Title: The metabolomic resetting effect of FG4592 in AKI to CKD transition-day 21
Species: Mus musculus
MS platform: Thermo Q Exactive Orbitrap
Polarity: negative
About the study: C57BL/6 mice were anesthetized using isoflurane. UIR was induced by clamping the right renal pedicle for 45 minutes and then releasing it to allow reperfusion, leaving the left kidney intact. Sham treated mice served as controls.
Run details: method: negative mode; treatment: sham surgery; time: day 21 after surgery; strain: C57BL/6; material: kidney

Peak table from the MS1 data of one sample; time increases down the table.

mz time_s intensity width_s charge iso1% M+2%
476.306 746 4.4e5 6 - - -
365.237 746 1.2e5 14 - - -
577.051 746 7.0e4 30 - - -
351.103 746 5.0e4 12 - - -
148.043 748 4.8e5 56 - - -
420.939 748 4.5e5 17 - - -
452.249 748 3.1e5 6 - - -
305.083 748 3.0e5 5 - - -
452.280 748 1.9e5 56 - - -
424.275 748 1.9e5 9 - - -
426.929 748 1.8e5 17 - - -
594.343 748 1.6e5 20 1 30 -
442.881 748 1.3e5 22 - - -
411.243 748 7.1e4 14 - - -
440.884 748 6.9e4 17 - - -
90.026 748 5.9e4 33 - - -
125.899 748 5.4e4 43 - - -
422.936 749 7.0e5 18 1 12 63
409.228 749 3.8e5 8 - - -
150.888 749 2.1e5 31 - - -
490.286 749 1.6e5 9 - - -
241.181 749 1.3e5 17 - - -
124.014 749 6.4e4 25 - - -
123.019 749 4.4e4 26 - - -
195.810 751 3.2e5 16 - - -
590.348 751 2.7e5 22 1 39 -
215.051 751 1.6e5 6 - - -
337.206 751 1.5e5 12 - - -
444.878 751 1.1e5 17 - - -
238.913 751 5.9e4 28 - - -
173.118 751 5.8e4 67 - - -
109.028 751 4.5e4 17 - - -
223.046 751 4.5e4 17 - - -
221.121 752 9.1e5 6 - - -
437.288 752 5.0e5 23 - - -
263.133 752 3.7e5 8 - - -
195.139 752 2.8e5 6 - - -
420.272 752 1.3e5 11 - - -
136.039 752 1.2e5 505 - - -
454.265 752 1.1e5 20 - - -
92.673 752 9.1e4 17 - - -
216.013 752 7.3e4 56 - - -
421.942 752 6.7e4 15 - - -
421.263 752 5.7e4 9 - - -
139.050 752 4.5e4 40 - - -
405.151 754 5.1e5 6 - - -
707.365 754 3.2e5 6 1 42 -
338.983 754 2.2e5 6 - - -
550.317 754 1.5e5 23 - - -
474.290 754 1.3e5 15 - - -
160.061 754 6.6e4 62 - - -
163.024 754 4.7e4 14 - - -
166.025 754 4.1e4 14 - - -
477.214 755 8.5e5 6 - - -
751.336 755 1.9e5 6 - - -
249.150 755 1.3e5 9 - - -
134.888 755 6.8e4 26 - - -
205.087 755 6.7e4 14 - - -
189.041 755 6.3e4 23 - - -
453.283 755 5.5e4 36 - - -
227.165 755 4.7e4 17 - - -
201.906 755 4.5e4 9 - - -
134.035 755 4.2e4 51 - - -
283.104 755 3.8e4 12 - - -
328.196 757 6.9e5 6 - - -
197.807 757 4.1e5 16 - - -
333.208 757 2.8e5 12 - - -
199.805 757 1.9e5 16 - - -
460.891 757 1.4e5 17 - - -
155.865 757 1.3e5 26 - - -
467.306 757 9.1e4 16 - - -
146.907 757 7.2e4 26 - - -
164.034 757 7.2e4 65 - - -
196.984 757 6.9e4 33 - - -
152.886 757 6.3e4 40 - - -
185.081 757 6.2e4 40 - - -
200.949 757 4.7e4 23 - - -
126.928 757 4.5e4 28 - - -
167.931 757 4.0e4 11 - - -
118.015 757 3.9e4 14 - - -
360.985 758 8.5e5 8 - - -
335.224 758 4.3e5 11 1 23 -
166.050 758 3.5e5 6 - - -
456.897 758 3.4e5 20 1 16 84
153.868 758 1.7e5 43 - - -
694.396 758 1.4e5 14 1 55 -
434.954 758 8.6e4 12 - - -
536.210 758 6.4e4 22 - - -
139.002 758 5.4e4 33 - - -
162.076 758 4.9e4 12 - - -
120.896 758 4.8e4 18 - - -
162.048 758 4.8e4 45 - - -
115.943 758 4.6e4 28 - - -
142.923 760 3.3e5 30 - - -
409.264 760 3.2e5 16 1 21 -
313.239 760 2.0e5 8 - - -
454.900 760 1.8e5 17 - - -
146.965 760 1.6e5 28 - - -
436.951 760 1.2e5 16 - - -
438.948 760 6.5e4 19 - - -
143.915 760 5.8e4 31 - - -
486.095 760 5.0e4 17 - - -
551.320 760 3.7e4 6 - - -
462.291 761 4.3e5 11 1 23 -
450.291 761 4.2e5 9 1 27 -
498.077 761 4.3e4 11 - - -
109.039 761 3.5e4 12 - - -
297.048 763 3.6e5 6 - - -
512.337 763 9.3e4 16 - - -
440.107 763 5.1e4 30 - - -
690.400 763 4.5e4 13 - - -
478.321 765 2.1e5 8 - - -
444.280 765 2.0e5 17 - - -
351.222 765 1.0e5 8 - - -
102.026 765 8.1e4 40 - - -
779.367 766 8.8e5 6 1 46 -
530.303 766 2.5e5 19 1 30 -
557.322 766 1.5e5 16 - - -
612.262 766 1.2e5 22 1 41 -
171.102 766 8.9e4 50 - - -
171.077 766 8.8e4 42 - - -
490.858 766 8.3e4 17 - - -
456.279 766 7.5e4 13 - - -
540.277 766 5.3e4 14 - - -
125.899 766 5.3e4 31 - - -
225.113 766 5.3e4 19 - - -
595.290 768 6.6e5 5 - - -
520.269 768 5.6e5 8 1 28 -
608.320 768 1.9e5 19 1 48 -
540.375 768 1.7e5 14 - - -
438.290 768 1.3e5 23 - - -
423.243 768 1.1e5 23 - - -
112.014 768 4.2e4 13 - - -
566.348 769 8.8e5 17 1 33 -
480.312 769 7.3e5 19 1 24 -
223.028 769 5.7e5 5 - - -
277.181 769 1.7e5 8 - - -
470.912 769 1.5e5 9 - - -
550.353 769 1.2e5 19 - - -
241.083 769 1.0e5 48 - - -
562.317 769 1.0e5 26 - - -
241.217 769 7.8e4 20 - - -
468.915 769 7.4e4 12 - - -
492.855 769 7.2e4 16 - - -
472.909 769 7.1e4 13 - - -
227.129 769 6.3e4 53 - - -
117.054 769 5.9e4 40 - - -
540.289 771 1.5e5 17 - - -
243.197 771 1.1e5 30 - - -
532.300 771 8.4e4 19 - - -
154.050 771 7.2e4 53 - - -
280.237 771 6.2e4 25 - - -
101.932 771 4.6e4 33 - - -
448.312 772 3.6e5 6 - - -
148.060 772 1.4e5 106 - - -
428.249 774 6.2e5 6 - - -
392.248 774 1.9e5 8 - - -
447.166 774 1.2e5 5 - - -
159.102 774 4.4e4 12 - - -
748.572 774 3.4e4 6 - - -
520.269 776 4.8e5 5 - - -
495.338 776 1.7e5 9 - - -
608.358 776 1.2e5 22 - - -
237.062 776 6.7e4 58 - - -
443.047 776 6.0e4 45 - - -
578.348 776 5.8e4 12 - - -
162.055 776 5.6e4 28 - - -
359.226 776 3.6e4 12 - - -
476.306 777 2.3e5 8 - - -
191.107 777 2.3e5 6 - - -
329.092 777 8.8e4 9 - - -
159.938 777 7.4e4 36 - - -
83.024 777 4.8e4 47 - - -
663.486 779 9.6e4 16 - - -
477.324 779 9.0e4 8 - - -
481.259 779 8.5e4 9 - - -
496.314 779 8.3e4 6 - - -
182.045 779 5.5e4 53 - - -
295.229 779 5.2e4 13 - - -
612.354 779 4.9e4 11 - - -
458.296 780 7.7e5 6 - - -
525.327 780 3.0e5 11 1 31 -
523.311 780 2.0e5 8 - - -
199.804 780 5.7e4 9 - - -
616.364 780 5.2e4 9 - - -
344.136 782 8.2e5 5 - - -
684.411 782 1.8e5 16 - - -
197.807 782 1.1e5 14 - - -
520.306 782 8.0e4 16 - - -
111.007 782 6.5e4 20 - - -
127.039 782 5.8e4 17 - - -
165.066 782 5.6e4 13 - - -
540.077 782 5.5e4 17 - - -
121.998 783 4.6e5 48 - - -
450.291 783 4.3e5 6 - - -
365.237 783 2.3e5 6 - - -
546.285 783 1.9e5 10 - - -
223.082 783 6.3e4 22 - - -
526.116 783 5.4e4 16 - - -
824.547 783 5.2e4 11 - - -
